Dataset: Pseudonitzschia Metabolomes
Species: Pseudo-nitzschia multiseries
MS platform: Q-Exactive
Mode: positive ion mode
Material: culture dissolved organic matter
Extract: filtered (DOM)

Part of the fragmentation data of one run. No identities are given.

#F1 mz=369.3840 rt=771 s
  324.326:100
  369.385:60

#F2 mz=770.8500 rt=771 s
  90.977:40
  158.964:53
  226.952:100
  294.937:5
  362.927:22
  430.914:10

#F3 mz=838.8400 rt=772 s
  90.977:36
  158.964:52
  226.952:100
  294.938:7
  362.927:23
  430.914:18

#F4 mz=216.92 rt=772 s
  80.948:100
  90.977:28

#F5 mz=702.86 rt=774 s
  90.977:38
  158.964:51
  226.952:100
  294.937:5
  362.927:21
  430.914:5

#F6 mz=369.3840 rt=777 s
  86.097:2
  324.326:100
  369.384:62

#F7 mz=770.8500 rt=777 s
  90.977:34
  158.964:45
  226.952:100
  294.937:4
  362.927:28
  430.914:12

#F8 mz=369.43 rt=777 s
  86.095:2
  324.326:100
  369.430:14

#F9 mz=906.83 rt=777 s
  90.977:27
  158.964:44
  226.952:100
  294.939:5
  362.926:26
  430.914:20
  498.899:2

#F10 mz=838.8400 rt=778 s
  90.977:28
  158.964:44
  226.952:100
  294.937:5
  362.927:29
  430.914:20

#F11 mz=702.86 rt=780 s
  90.977:41
  158.964:53
  226.952:100
  294.938:4
  362.927:19
  430.914:5

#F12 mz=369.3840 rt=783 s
  86.097:2
  324.326:100
  369.384:57

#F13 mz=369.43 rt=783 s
  86.097:2
  324.326:100
  369.429:14

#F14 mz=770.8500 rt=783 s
  90.977:31
  158.964:42
  195.003:6
  226.952:100
  294.939:4
  362.927:23
  430.915:9

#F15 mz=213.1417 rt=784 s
  95.016:1
  113.017:2
  129.048:19
  131.027:5
  145.043:33
  147.022:3
  179.100:7
  195.095:1
  195.131:22
  197.111:9
  213.142:100

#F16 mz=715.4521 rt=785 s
  90.977:45
  95.086:3
  158.964:30
  195.003:100
  226.952:40
  238.909:4
  260.888:2
  278.898:2
  306.895:17
  307.895:6
  521.456:8
  543.438:3
  669.704:10
  670.033:3
  674.965:2
  698.885:3
  701.388:8
  701.593:2
  701.794:15
  701.989:8

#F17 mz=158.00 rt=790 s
  78.997:7
  97.008:44
  106.992:36
  120.024:2
  125.003:100
  130.008:3
  148.018:5

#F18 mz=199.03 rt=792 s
  78.997:3
  97.008:19
  106.992:39
  125.003:100
  130.008:2
  148.019:4
  158.003:43
  176.014:28

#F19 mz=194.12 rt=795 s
  82.933:5
  88.953:2
  102.948:3
  107.049:4
  111.968:18
  118.954:4
  125.964:4
  129.979:12
  135.044:53
  141.971:9
  142.978:13
  143.975:2
  147.957:2
  147.967:2
  149.060:2
  155.975:6
  156.958:2
  160.989:1
  170.973:21
  178.991:2
  194.118:100

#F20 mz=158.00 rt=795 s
  78.997:6
  97.008:42
  106.992:38
  125.003:100
  130.008:2
  148.019:4

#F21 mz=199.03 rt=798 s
  78.997:3
  97.008:18
  106.992:37
  125.003:100
  130.008:2
  148.018:3
  158.003:43
  176.014:30

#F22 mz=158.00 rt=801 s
  78.997:6
  97.008:43
  106.992:37
  125.003:100
  148.019:3

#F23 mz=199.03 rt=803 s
  78.997:3
  97.008:19
  106.992:38
  125.003:100
  148.018:3
  158.003:43
  176.014:31

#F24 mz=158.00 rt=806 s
  78.997:6
  97.008:44
  106.992:37
  125.003:100
  148.019:3

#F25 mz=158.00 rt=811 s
  78.997:6
  97.008:44
  106.992:36
  125.003:100

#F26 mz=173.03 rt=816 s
  90.903:16
  90.948:2
  97.008:2
  99.003:10
  122.019:60
  125.961:2
  131.930:10
  132.004:19
  148.977:4
  149.941:44
  149.961:4
  149.980:4
  150.014:100
  167.951:4
  167.972:2
  173.030:2

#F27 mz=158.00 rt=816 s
  78.997:6
  97.008:44
  106.992:36
  125.003:100
  148.019:2

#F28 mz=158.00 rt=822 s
  78.997:7
  97.008:45
  106.992:37
  125.003:100
  148.019:2

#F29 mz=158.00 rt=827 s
  78.997:7
  97.008:43
  106.992:36
  125.003:100

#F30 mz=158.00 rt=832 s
  78.997:7
  97.008:43
  106.992:36
  125.003:100

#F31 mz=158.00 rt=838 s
  78.997:6
  97.008:44
  106.992:37
  125.003:100

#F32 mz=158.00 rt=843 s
  78.997:7
  97.008:45
  106.992:37
  125.003:100

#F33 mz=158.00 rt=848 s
  78.997:6
  97.008:42
  106.992:37
  125.003:100

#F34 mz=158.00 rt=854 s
  78.997:6
  97.008:43
  106.992:36
  125.003:100

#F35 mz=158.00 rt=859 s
  78.997:6
  97.008:43
  106.992:36
  125.003:100
  148.019:2

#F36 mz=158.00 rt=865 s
  78.997:7
  97.008:44
  106.992:38
  125.003:100
  148.019:2

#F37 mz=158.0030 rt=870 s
  78.997:6
  97.008:43
  106.992:36
  125.003:100
  148.019:2

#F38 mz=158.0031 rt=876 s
  78.997:7
  97.008:44
  106.992:37
  125.003:100

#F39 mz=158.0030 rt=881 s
  78.997:6
  97.008:44
  106.992:37
  125.003:100

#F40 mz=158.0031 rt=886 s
  78.997:7
  97.008:45
  106.992:37
  125.003:100

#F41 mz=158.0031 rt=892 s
  78.997:6
  97.008:44
  106.992:36
  125.003:100
  148.019:2
  158.003:2

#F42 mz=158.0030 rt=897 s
  78.997:6
  97.008:43
  106.992:38
  125.003:100
  158.003:2
